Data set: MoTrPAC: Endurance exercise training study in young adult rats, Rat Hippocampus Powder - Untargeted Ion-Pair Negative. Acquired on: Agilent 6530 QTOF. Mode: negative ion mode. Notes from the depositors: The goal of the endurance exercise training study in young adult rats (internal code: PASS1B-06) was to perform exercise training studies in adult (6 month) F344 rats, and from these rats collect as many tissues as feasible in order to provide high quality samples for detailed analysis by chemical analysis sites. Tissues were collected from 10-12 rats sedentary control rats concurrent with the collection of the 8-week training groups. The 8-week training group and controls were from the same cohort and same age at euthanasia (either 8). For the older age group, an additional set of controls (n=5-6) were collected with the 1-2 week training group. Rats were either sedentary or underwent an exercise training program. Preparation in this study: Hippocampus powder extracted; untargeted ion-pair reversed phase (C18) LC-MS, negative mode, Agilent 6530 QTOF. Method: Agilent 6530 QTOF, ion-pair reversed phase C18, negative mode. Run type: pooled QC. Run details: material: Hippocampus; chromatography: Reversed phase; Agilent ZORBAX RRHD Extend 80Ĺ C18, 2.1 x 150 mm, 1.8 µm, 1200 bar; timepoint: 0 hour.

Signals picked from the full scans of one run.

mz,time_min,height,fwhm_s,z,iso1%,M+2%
1107.163,15.06,9.1e2,4,-,-,-
882.614,15.06,8.9e2,14,-,-,-
679.111,15.08,2.6e3,11,1,31,-
494.299,15.08,2.5e3,19,-,-,-
594.133,15.08,2.3e3,11,-,-,-
764.089,15.08,1.9e3,11,-,-,-
342.265,15.08,1.6e3,7,-,-,-
849.064,15.08,1.4e3,11,-,-,-
653.227,15.08,1.4e3,6,-,-,-
671.354,15.08,1.3e3,11,-,-,-
568.313,15.08,1.3e3,10,-,-,-
608.355,15.08,1.3e3,6,-,-,-
542.303,15.08,1.1e3,19,-,-,-
543.305,15.08,9.9e2,8,-,-,-
797.423,15.08,9.9e2,11,-,-,-
1188.974,15.08,9.9e2,10,-,-,-
390.312,15.08,9.5e2,31,-,-,-
405.261,15.09,3.0e3,5,1,29,-
826.786,15.09,2.7e3,17,-,-,-
647.320,15.09,2.2e3,6,-,-,-
975.499,15.09,1.4e3,6,-,-,-
469.030,15.09,1.2e3,16,-,-,-
868.563,15.09,1.2e3,16,1,64,-
823.614,15.09,1.1e3,24,-,-,-
339.298,15.09,1.1e3,15,-,-,-
132.924,15.09,9.6e2,13,-,-,-
1166.695,15.11,2.1e3,15,-,-,-
697.363,15.11,1.8e3,9,-,-,-
708.407,15.11,1.4e3,12,-,-,-
955.973,15.11,1.1e3,11,-,-,-
806.618,15.11,1.0e3,20,-,-,-
474.979,15.11,9.7e2,11,-,-,-
564.347,15.11,9.2e2,5,-,-,-
527.295,15.11,8.6e2,8,-,-,-
607.262,15.13,3.8e3,6,1,31,-
544.293,15.13,2.2e3,9,-,-,-
711.384,15.13,1.5e3,9,-,-,-
714.222,15.13,1.4e3,6,-,-,-
834.532,15.13,1.4e3,8,-,-,-
694.390,15.13,1.2e3,10,-,-,-
884.176,15.13,1.2e3,7,-,-,-
1068.189,15.13,1.1e3,6,-,-,-
569.322,15.13,1.1e3,7,-,-,-
629.243,15.14,1.9e3,8,1,32,-
1004.623,15.14,1.6e3,5,-,-,-
130.945,15.14,1.4e3,19,-,-,-
1052.650,15.14,1.4e3,5,-,-,-
799.197,15.14,1.3e3,5,-,-,-
557.426,15.14,1.2e3,11,-,-,-
680.343,15.14,1.2e3,6,-,-,-
508.223,15.14,1.0e3,6,-,-,-
764.225,15.16,3.9e3,6,1,38,-
591.292,15.16,3.2e3,8,1,32,-
573.423,15.16,3.0e3,5,1,23,-
849.201,15.16,2.8e3,7,-,-,-
996.742,15.16,2.7e3,15,-,-,-
381.232,15.16,2.4e3,5,-,-,-
657.277,15.16,1.5e3,6,-,-,-
486.875,15.16,1.3e3,18,-,-,-
1189.112,15.16,1.0e3,10,-,-,-
112.986,15.16,9.7e2,23,-,-,-
673.293,15.16,9.4e2,10,-,-,-
969.155,15.16,9.3e2,7,-,-,-
457.401,15.16,9.3e2,7,-,-,-
571.335,15.16,8.7e2,24,-,-,-
934.179,15.18,2.8e3,6,-,-,-
1019.154,15.18,2.4e3,6,-,-,-
656.831,15.18,2.4e3,17,-,-,-
911.764,15.18,2.3e3,17,-,-,-
743.410,15.18,2.3e3,11,-,-,-
1104.135,15.18,1.7e3,6,-,-,-
327.194,15.18,1.7e3,16,-,-,-
729.396,15.18,1.6e3,7,-,-,-
741.396,15.18,1.4e3,10,-,-,-
776.430,15.18,1.1e3,12,-,-,-
676.270,15.18,9.5e2,5,-,-,-
431.277,15.19,1.3e3,6,-,-,-
396.146,15.19,1.2e3,26,-,-,-
740.437,15.19,1.1e3,5,-,-,-
316.921,15.19,1.0e3,16,-,-,-
472.004,15.19,9.9e2,17,-,-,-
709.368,15.19,9.2e2,10,-,-,-
526.297,15.21,3.7e3,7,1,47,-
1081.718,15.21,2.9e3,15,-,-,-
560.301,15.21,1.8e3,5,-,-,-
425.257,15.21,1.6e3,6,-,-,-
727.645,15.21,1.5e3,25,-,-,-
732.620,15.21,1.2e3,15,-,-,-
713.349,15.21,1.2e3,9,-,-,-
818.206,15.21,8.8e2,6,-,-,-
946.503,15.21,8.5e2,10,-,-,-
479.298,15.23,3.4e3,6,-,-,-
673.368,15.23,3.1e3,8,1,55,-
716.257,15.23,3.0e3,6,-,-,-
923.248,15.23,3.0e3,5,1,24,-
801.234,15.23,2.7e3,5,-,-,-
563.272,15.23,2.6e3,7,1,26,-
924.372,15.23,2.3e3,5,1,77,-
670.395,15.23,2.3e3,8,1,49,29
1008.224,15.23,2.1e3,4,-,-,-
631.336,15.23,1.8e3,12,-,-,-
1178.176,15.23,1.8e3,5,-,-,-
543.325,15.23,1.7e3,8,-,-,-
549.321,15.23,1.5e3,4,-,-,-
571.854,15.23,1.5e3,18,-,-,-
737.402,15.23,1.3e3,8,-,-,-
611.271,15.23,1.3e3,11,-,-,-
607.335,15.23,1.2e3,5,-,-,-
469.284,15.23,1.2e3,7,-,-,-
604.363,15.23,1.2e3,10,-,-,-
790.589,15.23,9.6e2,18,-,-,-
459.355,15.23,9.5e2,7,-,-,-
432.217,15.23,8.8e2,10,-,-,-
753.291,15.24,3.7e3,5,-,-,-
527.335,15.24,3.2e3,6,-,-,-
838.269,15.24,3.2e3,6,-,-,-
662.364,15.24,2.0e3,6,-,-,-
1093.202,15.24,1.7e3,4,-,-,-
458.348,15.24,1.6e3,12,-,-,-
568.324,15.24,1.6e3,11,-,-,-
528.475,15.24,1.4e3,17,-,-,-
733.229,15.24,1.4e3,4,-,-,-
772.361,15.24,1.4e3,7,-,-,-
1056.165,15.24,1.3e3,9,-,-,-
628.361,15.24,1.2e3,13,-,-,-
886.214,15.24,1.2e3,6,-,-,-
475.329,15.24,1.2e3,23,-,-,-
632.349,15.24,1.2e3,11,-,-,-
608.345,15.24,1.1e3,9,-,-,-
760.427,15.24,1.1e3,6,-,-,-
576.376,15.24,9.7e2,22,-,-,-
461.319,15.24,9.3e2,6,-,-,-
566.353,15.24,9.0e2,8,-,-,-
687.383,15.26,3.9e3,9,1,46,-
707.212,15.26,1.3e3,6,-,-,-
494.331,15.26,1.2e3,22,-,-,-
723.383,15.26,1.1e3,13,-,-,-
963.520,15.26,9.7e2,14,-,-,-
792.187,15.26,9.5e2,7,-,-,-
513.308,15.26,9.4e2,7,-,-,-
1026.318,15.26,9.1e2,7,-,-,-
537.256,15.28,3.5e3,8,1,33,-
1004.336,15.28,2.8e3,8,1,56,-
1019.649,15.28,2.5e3,6,1,44,-
684.409,15.28,2.3e3,7,1,33,-
652.381,15.28,1.2e3,11,-,-,-
720.405,15.28,1.2e3,8,-,-,-
877.166,15.28,1.1e3,5,-,-,-
668.627,15.28,9.6e2,23,-,-,-
1041.633,15.28,9.3e2,5,-,-,-
1126.614,15.28,8.9e2,9,-,-,-
769.423,15.28,8.9e2,12,1,66,-
1032.587,15.29,2.9e3,4,1,42,-
950.385,15.29,2.1e3,7,1,44,-
534.282,15.29,2.0e3,8,-,-,-
622.234,15.29,1.7e3,7,-,-,-
772.550,15.29,1.6e3,7,-,-,-
309.205,15.29,1.3e3,5,-,-,-
1117.565,15.29,1.2e3,6,-,-,-
891.279,15.29,1.1e3,8,-,-,-
227.202,15.31,3.5e3,7,-,-,-
1134.655,15.31,3.3e3,7,1,59,24
724.302,15.31,3.2e3,9,1,36,-
1131.680,15.31,2.5e3,6,1,49,-
806.304,15.31,2.1e3,10,1,29,-
806.500,15.31,2.0e3,8,-,-,-
820.515,15.31,1.9e3,10,1,35,-
481.321,15.31,1.8e3,5,-,-,-
800.358,15.31,1.1e3,7,-,-,-
809.279,15.33,2.4e3,7,1,44,-
389.309,15.33,2.3e3,38,-,-,-
143.992,15.33,2.2e3,13,-,-,-
807.508,15.33,1.7e3,8,1,54,-
803.330,15.33,1.5e3,9,1,37,-
141.017,15.33,9.6e2,15,-,-,-
1023.489,15.33,8.9e2,19,-,-,-
1045.667,15.34,3.2e3,6,1,49,27
1030.353,15.34,3.0e3,7,1,61,23
1067.649,15.34,1.9e3,7,1,81,-
1152.626,15.34,1.5e3,6,1,52,-
982.670,15.34,1.2e3,8,1,53,-
894.256,15.34,1.2e3,9,-,-,-
1130.639,15.34,1.1e3,5,-,-,-
566.367,15.34,1.1e3,4,-,-,-
487.342,15.34,1.0e3,11,-,-,-
572.318,15.36,3.2e3,9,1,51,-
484.365,15.36,2.1e3,8,-,-,-
569.344,15.36,1.9e3,7,-,-,-
282.252,15.36,1.7e3,5,-,-,-
742.273,15.36,1.5e3,8,-,-,-
928.490,15.36,9.6e2,17,1,74,-
997.204,15.36,9.3e2,5,-,-,-
281.249,15.38,3.4e3,9,-,-,-
1058.606,15.38,2.2e3,7,1,52,-
903.181,15.38,1.6e3,8,-,-,-
827.250,15.38,1.3e3,6,-,-,-
988.158,15.38,1.2e3,9,-,-,-
648.250,15.39,2.9e3,8,1,30,-
1075.694,15.39,2.8e3,6,1,83,-
733.228,15.39,2.0e3,9,1,25,-
